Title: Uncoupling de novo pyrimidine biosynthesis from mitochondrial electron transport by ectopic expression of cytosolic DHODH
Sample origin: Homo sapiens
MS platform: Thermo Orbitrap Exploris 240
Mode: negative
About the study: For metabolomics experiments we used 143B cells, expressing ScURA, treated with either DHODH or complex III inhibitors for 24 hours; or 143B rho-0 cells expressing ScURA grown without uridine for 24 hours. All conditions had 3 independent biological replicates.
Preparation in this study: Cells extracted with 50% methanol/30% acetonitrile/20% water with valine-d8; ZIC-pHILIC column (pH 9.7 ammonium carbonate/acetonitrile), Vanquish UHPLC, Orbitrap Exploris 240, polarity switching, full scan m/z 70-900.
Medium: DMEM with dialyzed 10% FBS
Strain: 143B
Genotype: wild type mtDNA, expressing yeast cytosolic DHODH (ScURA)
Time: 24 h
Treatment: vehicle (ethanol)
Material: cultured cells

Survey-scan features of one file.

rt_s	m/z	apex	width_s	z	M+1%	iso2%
605	101.061	1.6e6	217	-	-	-
607	61.996	7.4e6	11	-	-	-
607	62.997	5.6e6	8	-	-	-
610	60.993	4.2e8	7	-	-	-
610	481.977	3.4e6	10	1	12	-
610	338.988	1.7e6	15	-	-	-
612	62.997	5.2e6	6	-	-	-
615	60.993	4.3e8	7	-	-	-
616	60.993	4.1e8	4	-	-	-
618	60.993	4.1e8	4	-	-	-
619	60.993	4.0e8	5	-	-	-
620	62.997	4.8e6	5	-	-	-
628	60.993	4.2e8	15	1	2	-
631	96.970	7.3e6	4	-	-	-
631	196.895	5.1e6	4	-	-	-
631	61.988	2.0e6	167	-	-	-
631	116.929	2.0e6	9	-	-	-
633	62.997	5.1e6	19	-	-	-
636	60.993	4.3e8	7	1	2	1
637	579.027	1.6e7	9	1	18	5
640	521.983	4.8e6	12	1	11	5
642	60.993	4.3e8	6	1	2	-
642	61.996	7.0e6	4	-	-	-
645	62.997	5.3e6	8	-	-	-
650	60.993	4.2e8	7	1	2	1
653	60.994	3.7e6	11	-	-	-
658	60.993	4.2e8	9	1	2	1
659	174.957	2.4e6	10	-	-	-
663	60.993	4.3e8	8	1	2	-
664	60.993	4.2e8	3	1	2	1
666	174.957	3.2e6	8	-	-	-
667	60.993	4.3e8	7	-	-	-
670	116.929	4.4e6	4	-	-	-
672	60.993	4.1e8	4	1	2	1
674	320.062	1.7e7	8	1	14	2
674	302.052	5.8e6	9	1	12	-
675	60.993	4.1e8	6	1	2	1
676	419.987	3.2e6	7	1	12	-
676	196.895	2.0e6	4	-	-	-
677	60.993	4.2e8	6	-	-	-
681	174.957	6.3e6	13	-	-	-
681	112.986	1.8e6	28	-	-	-
683	61.997	6.5e6	3	-	-	-
683	191.020	3.4e6	6	1	9	-
685	60.993	4.2e8	8	1	0	-
687	60.993	4.1e8	5	1	0	-
687	61.997	6.6e6	4	-	-	-
689	60.993	4.2e8	8	1	0	-
689	61.996	7.2e6	7	-	-	-
689	174.957	7.1e6	8	-	-	-
691	194.906	1.8e6	19	-	-	-
695	174.957	8.4e6	6	-	-	-
696	60.993	4.2e8	6	1	2	-
697	60.993	4.0e8	4	1	2	-
700	60.993	4.3e8	7	-	-	-
702	60.993	4.1e8	4	-	-	-
706	60.993	4.2e8	5	1	1	-
709	60.993	4.0e8	4	1	2	-
709	61.996	7.2e6	6	-	-	-
712	60.993	4.1e8	6	-	-	-
714	62.997	5.1e6	5	-	-	-
717	62.997	5.1e6	9	-	-	-
720	60.993	4.1e8	14	-	-	-
727	60.993	4.1e8	5	1	2	1
729	60.993	4.1e8	4	1	2	-
732	61.997	5.8e6	4	-	-	-
733	62.997	5.4e6	20	-	-	-
735	60.993	4.1e8	10	-	-	-
742	60.993	3.9e8	4	-	-	-
742	116.929	2.4e6	4	-	-	-
745	61.996	6.9e6	11	-	-	-
749	60.993	4.2e8	8	-	-	-
752	62.997	5.2e6	5	-	-	-
754	60.993	4.1e8	7	-	-	-
756	60.993	4.2e8	6	-	-	-
761	194.906	1.9e6	5	-	-	-
763	60.993	4.1e8	10	1	1	-
764	60.993	4.1e8	8	1	1	-
767	61.996	6.9e6	7	-	-	-
770	60.993	4.0e8	3	1	2	-
772	60.993	3.9e8	4	1	2	-
774	60.993	4.1e8	3	1	2	-
776	60.993	4.1e8	8	1	2	-
777	156.946	1.8e6	48	-	-	-
778	274.882	3.2e6	118	-	-	-
779	62.997	5.0e6	34	-	-	-
781	112.986	1.6e6	52	-	-	-
782	60.993	4.1e8	8	-	-	-
784	350.920	7.1e6	123	1	4	-
786	60.993	3.9e8	4	1	2	-
786	60.993	4.1e8	4	1	2	-
787	174.957	1.7e7	118	-	-	-
790	62.997	5.4e6	17	-	-	-
790	60.992	2.6e6	6	-	-	-
790	526.884	2.1e6	81	-	-	-
792	60.993	4.1e8	8	-	-	-
795	60.993	3.9e8	8	-	-	-
798	61.997	6.4e6	8	-	-	-
800	60.993	4.1e8	6	1	0	-
802	60.993	4.1e8	7	1	0	-
802	372.902	1.7e6	91	-	-	-
803	60.993	4.0e8	6	-	-	-
806	61.997	6.8e6	7	-	-	-
808	116.929	2.1e6	4	-	-	-
811	60.993	4.1e8	14	-	-	-
813	61.996	7.1e6	13	-	-	-
814	548.866	1.6e6	88	-	-	-
816	174.957	1.6e7	6	-	-	-
820	60.993	4.0e8	7	-	-	-
821	174.957	1.6e7	10	-	-	-
824	60.993	4.1e8	5	-	-	-
827	60.993	4.1e8	7	-	-	-
833	60.993	3.9e8	6	1	2	-
836	61.997	6.7e6	5	-	-	-
837	174.957	1.6e7	9	1	2	-
841	60.993	4.1e8	5	-	-	-
841	112.986	1.8e6	79	-	-	-
844	60.993	3.9e8	6	-	-	-
848	60.993	3.9e8	5	1	2	1
850	196.939	2.4e6	92	-	-	-
851	62.997	5.1e6	5	-	-	-
853	60.993	3.9e8	8	-	-	-
856	100.986	4.0e6	3	-	-	-
857	62.997	4.9e6	55	-	-	-
857	122.968	1.9e6	4	-	-	-
859	60.993	3.9e8	5	-	-	-
859	166.957	2.5e6	4	-	-	-
861	60.993	3.8e8	4	1	0	-
861	196.939	3.0e6	10	-	-	-
861	80.012	2.8e6	6	-	-	-
862	61.997	5.9e6	4	-	-	-
864	166.957	7.4e6	6	-	-	-
866	122.968	3.2e7	9	1	2	-
869	144.975	5.8e6	7	-	-	-
869	484.850	2.7e6	17	-	-	-
870	80.012	4.5e6	20	-	-	-
870	202.953	4.0e6	7	-	-	-
870	96.988	3.0e6	21	-	-	-
870	732.091	2.3e6	11	-	-	-
870	686.276	2.2e6	12	-	-	-
870	601.805	2.0e6	12	-	-	-
871	348.387	4.2e6	16	-	-	-
871	295.907	1.9e6	18	-	-	-
872	268.924	4.3e7	19	1	3	-
872	122.968	3.7e7	13	-	-	-
872	612.796	3.6e7	14	1	8	3
872	140.978	2.5e7	16	1	2	-
872	206.950	2.1e7	15	-	-	-
872	184.968	2.0e7	13	1	3	2
872	718.761	1.4e7	13	-	-	-
872	665.779	1.3e7	13	1	12	-
872	771.743	6.7e6	12	-	-	-
872	335.900	4.0e6	17	-	-	-
872	613.298	3.2e6	11	2	88	-
872	719.263	2.4e6	12	-	-	-
872	758.753	1.9e6	11	-	-	-
872	68.089	1.7e6	14	-	-	-
872	767.413	1.7e6	15	-	-	-
872	633.294	1.7e6	14	-	-	-
872	440.860	4.5e7	17	1	5	3
872	367.881	4.4e7	16	1	6	-
872	188.939	3.4e7	20	1	3	-
872	824.725	1.7e7	14	-	-	-
872	579.811	8.6e6	13	1	9	-
872	738.757	8.6e6	12	-	-	-
872	652.789	2.7e6	14	-	-	-
872	877.707	2.6e6	10	-	-	-
872	739.259	1.8e6	10	-	-	-
872	772.244	1.6e6	10	-	-	-
873	294.904	5.5e7	18	-	-	-
873	312.914	2.9e7	18	1	4	3
873	546.825	1.8e7	16	1	7	3
873	559.814	1.3e7	12	1	9	-
873	166.958	9.3e6	5	1	4	-
873	144.975	6.0e6	5	-	-	-
873	453.850	5.6e6	13	1	10	-
873	526.828	4.5e6	12	-	-	-
873	368.383	4.3e6	13	2	64	-
873	654.788	4.1e6	13	-	-	-
873	246.942	2.3e6	15	-	-	-
873	60.009	1.7e6	57	-	-	-
874	60.993	3.6e8	8	-	-	-
874	228.932	1.3e8	14	1	2	2
874	400.867	1.3e8	16	1	5	-
874	334.896	1.0e8	17	-	-	-
874	162.960	7.9e7	15	1	1	1
874	347.885	4.7e7	16	1	5	-
874	506.832	2.8e7	16	1	6	-
874	100.986	2.6e7	17	-	-	-
874	685.775	1.1e7	12	1	9	-
874	314.900	6.2e6	14	-	-	-
874	791.739	5.6e6	12	-	-	-
874	844.720	3.2e6	12	1	21	-
874	789.404	2.4e6	9	-	-	-
874	838.056	2.2e6	12	-	-	-
874	802.739	1.9e6	11	-	-	-
874	560.316	1.8e6	12	2	68	-
874	707.770	1.8e6	10	-	-	-
874	272.922	1.6e6	17	-	-	-
875	166.957	1.1e7	5	1	3	-
875	632.793	1.1e7	12	1	11	-
875	401.369	4.6e6	16	-	-	-
875	480.853	3.0e6	17	-	-	-
875	683.439	2.8e6	14	-	-	-
875	754.082	2.2e6	13	-	-	-
875	666.281	2.0e6	13	2	78	-
875	336.900	1.9e6	17	-	-	-
875	825.728	1.9e6	13	1	48	-
876	719.763	1.7e6	13	-	-	-
878	60.993	3.6e8	3	-	-	-
878	184.968	1.8e7	5	-	-	-
878	166.957	9.4e6	13	-	-	-
878	144.975	5.2e6	8	-	-	-
882	204.913	4.9e6	4	-	-	-
882	178.934	2.8e6	5	-	-	-
882	673.766	1.6e6	8	-	-	-
883	60.993	3.7e8	5	-	-	-
883	355.872	2.8e6	8	1	8	-
883	375.868	2.8e6	7	-	-	-
884	408.854	3.7e6	8	-	-	-
884	628.770	2.9e6	7	-	-	-
885	60.993	3.8e8	6	1	2	-
885	416.841	9.8e6	7	1	6	6
885	456.834	4.6e6	8	1	6	7
885	116.960	3.1e6	4	-	-	-
885	522.806	3.0e6	8	-	-	-
885	562.799	1.8e6	7	-	-	-
886	60.993	3.8e8	5	1	2	-
886	310.878	1.1e7	8	1	3	7
886	350.869	9.3e6	8	1	4	9
886	220.887	2.3e6	4	-	-	-
886	182.931	2.2e6	5	-	-	-
886	200.942	1.7e6	5	-	-	-
886	72.970	1.7e6	5	-	-	-
887	60.993	3.7e8	6	1	2	-
887	244.906	1.5e7	10	1	2	8
887	204.913	1.2e7	5	1	2	7
887	178.934	8.0e6	9	-	-	-
887	138.942	5.4e6	5	-	-	-
887	472.808	2.1e6	7	-	-	-
887	60.993	3.7e8	4	1	2	-
887	366.843	4.4e6	8	1	4	15
887	432.815	4.1e6	8	1	7	16
888	60.993	3.7e8	6	-	-	-
888	326.852	5.3e6	10	-	-	-
889	138.942	6.3e6	7	-	-	-
889	174.957	3.9e6	10	-	-	-
889	72.970	2.6e6	4	-	-	-
890	182.931	3.2e6	7	-	-	-
890	448.789	2.2e6	9	1	10	-
890	200.942	2.1e6	10	-	-	-
890	156.952	2.0e6	15	-	-	-
891	220.887	9.2e6	13	1	3	17
891	260.880	7.8e6	11	1	3	15
891	342.825	2.8e6	9	-	-	-
891	139.976	2.4e6	16	-	-	-
891	382.817	2.4e6	11	-	-	-
892	116.960	8.7e6	16	-	-	-
893	95.986	4.6e6	5	-	-	-
893	160.949	3.1e6	8	-	-	-
894	60.993	3.8e8	7	-	-	-
894	72.970	3.4e6	10	-	-	-
894	236.861	3.0e6	10	-	-	-
894	276.854	2.7e6	11	-	-	-
895	95.986	5.3e6	14	-	-	-
895	138.942	5.0e6	8	-	-	-
896	60.993	3.6e8	4	-	-	-
896	100.986	7.5e6	8	-	-	-
896	122.968	5.7e6	3	-	-	-
899	60.993	3.6e8	4	1	2	-
899	174.957	5.8e6	8	-	-	-
902	60.993	3.8e8	7	1	2	-
902	95.986	3.2e6	8	-	-	-
905	60.993	3.8e8	5	1	2	-
907	61.996	6.6e6	6	-	-	-
907	100.986	4.3e6	9	-	-	-
907	122.968	2.0e6	21	-	-	-
909	60.993	3.8e8	3	1	2	-
911	60.993	3.8e8	8	1	2	1
911	174.957	6.4e6	6	-	-	-
911	162.960	1.9e6	11	-	-	-
911	196.939	1.9e6	11	-	-	-
912	100.986	3.8e6	10	-	-	-
917	61.997	6.0e6	9	-	-	-
918	60.993	3.8e8	3	1	0	1
918	100.986	3.3e6	3	-	-	-
920	60.993	3.8e8	3	1	0	1
920	100.986	2.9e6	11	-	-	-
924	61.996	6.1e6	8	-	-	-
924	62.997	5.2e6	5	-	-	-
927	60.993	3.8e8	4	1	2	1
931	60.993	3.9e8	7	1	2	1
935	60.993	3.8e8	6	1	0	1
936	60.993	3.8e8	3	1	0	1
936	61.997	6.4e6	4	-	-	-
938	60.993	3.7e8	4	1	0	1
939	61.996	6.6e6	8	-	-	-
940	60.993	3.8e8	4	1	2	1
942	60.994	8.6e6	8	-	-	-
945	60.993	3.8e8	6	-	-	-
947	60.993	3.8e8	4	-	-	-
947	196.939	2.3e6	20	-	-	-
950	60.993	3.8e8	5	-	-	-
951	60.994	8.6e6	4	-	-	-
953	61.997	5.7e6	4	-	-	-
953	62.997	4.5e6	6	-	-	-
956	60.993	3.8e8	7	-	-	-
958	196.939	2.0e6	19	-	-	-
961	60.993	3.8e8	8	1	2	1
965	60.993	3.6e8	4	1	2	1
966	60.993	3.8e8	3	-	-	-
967	60.993	3.7e8	4	-	-	-
970	60.993	3.9e8	7	-	-	-
976	60.993	3.7e8	5	1	2	1
977	196.939	2.0e6	66	-	-	-
978	60.993	3.7e8	4	1	2	1
981	60.993	3.8e8	6	-	-	-
981	174.957	1.4e7	60	-	-	-
986	60.993	3.7e8	3	-	-	-
987	62.997	4.6e6	14	-	-	-
991	60.993	3.8e8	10	1	2	-
998	60.993	3.8e8	7	-	-	-
1001	60.993	3.7e8	5	-	-	-
1001	60.009	1.7e6	129	-	-	-
1005	60.993	3.8e8	8	1	2	1
1006	174.957	1.4e7	50	-	-	-
1006	350.920	3.9e6	69	-	-	-
1008	60.993	3.8e8	5	1	2	1
1011	60.993	3.8e8	4	-	-	-
1012	60.993	3.8e8	9	1	2	-
1017	61.997	6.3e6	3	-	-	-
1017	62.997	4.7e6	10	-	-	-
1021	60.993	3.8e8	6	1	0	-
1022	61.997	6.1e6	4	-	-	-
1025	60.993	3.7e8	7	-	-	-
1027	60.993	3.7e8	3	1	2	1
1031	60.993	3.7e8	3	-	-	-
1033	62.997	5.0e6	7	-	-	-
1034	60.993	3.7e8	4	-	-	-
1037	196.939	1.8e6	7	-	-	-
1038	60.993	3.9e8	4	1	2	-
1040	60.993	3.9e8	4	-	-	-
1041	60.993	3.7e8	4	-	-	-
1042	60.993	3.8e8	4	-	-	-
1044	60.993	3.9e8	7	-	-	-
1044	174.957	6.7e6	29	-	-	-
1047	60.993	3.8e8	4	-	-	-
1048	62.997	4.8e6	14	-	-	-
1049	60.993	3.9e8	6	-	-	-
1054	60.993	4.0e8	8	-	-	-
1058	60.993	4.0e8	5	1	1	-
1061	61.997	6.9e6	4	-	-	-
1065	60.993	4.1e8	9	-	-	-
1066	62.997	5.1e6	19	-	-	-
1071	60.993	4.1e8	3	1	2	-
1071	116.929	2.2e6	4	-	-	-
1077	60.993	4.2e8	13	1	2	-
1084	60.993	4.2e8	3	-	-	-
1087	60.993	4.1e8	4	-	-	-
1090	60.993	4.3e8	6	1	2	-
1093	60.993	4.1e8	4	-	-	-
1093	174.957	1.9e6	26	-	-	-
1097	60.993	4.4e8	9	1	1	1
1102	60.993	4.3e8	4	1	1	-
1103	60.993	4.4e8	9	1	1	-
1104	61.996	7.2e6	9	-	-	-
1106	60.993	4.5e8	7	1	1	-
1108	60.993	4.3e8	9	-	-	-
1110	60.993	4.2e8	4	-	-	-
1114	60.993	4.4e8	6	1	2	-
1117	60.993	4.3e8	4	1	2	-
1119	60.993	4.4e8	9	1	2	-
1122	60.993	4.4e8	5	1	2	-
1126	60.993	4.2e8	4	1	1	-
1128	60.993	4.4e8	9	-	-	-
1130	60.993	4.4e8	8	-	-	-
1133	61.996	6.9e6	8	-	-	-
1137	60.993	4.3e8	4	-	-	-
1137	62.997	5.5e6	11	-	-	-
1139	60.993	4.4e8	6	-	-	-
1141	60.993	4.4e8	4	-	-	-
1141	62.997	5.4e6	4	-	-	-
1144	60.993	4.4e8	6	1	2	-
1145	60.993	4.3e8	4	1	2	-
1147	60.993	4.1e8	4	1	2	-
1149	60.993	4.4e8	9	1	2	-
1150	101.061	1.6e6	68	-	-	-
1153	62.997	5.9e6	21	-	-	-
1158	60.993	4.4e8	5	-	-	-
1165	60.993	4.4e8	8	1	2	-
1167	61.996	7.4e6	20	-	-	-
1171	60.993	4.3e8	4	1	2	-
1171	60.993	4.4e8	7	1	2	-
1177	60.993	4.4e8	4	1	2	-
1177	61.996	7.7e6	10	-	-	-
1183	62.997	5.4e6	19	-	-	-
1185	60.993	4.4e8	9	-	-	-
1189	60.994	5.4e6	17	-	-	-
1195	60.993	4.4e8	4	1	2	-
1201	60.993	4.4e8	4	1	2	1
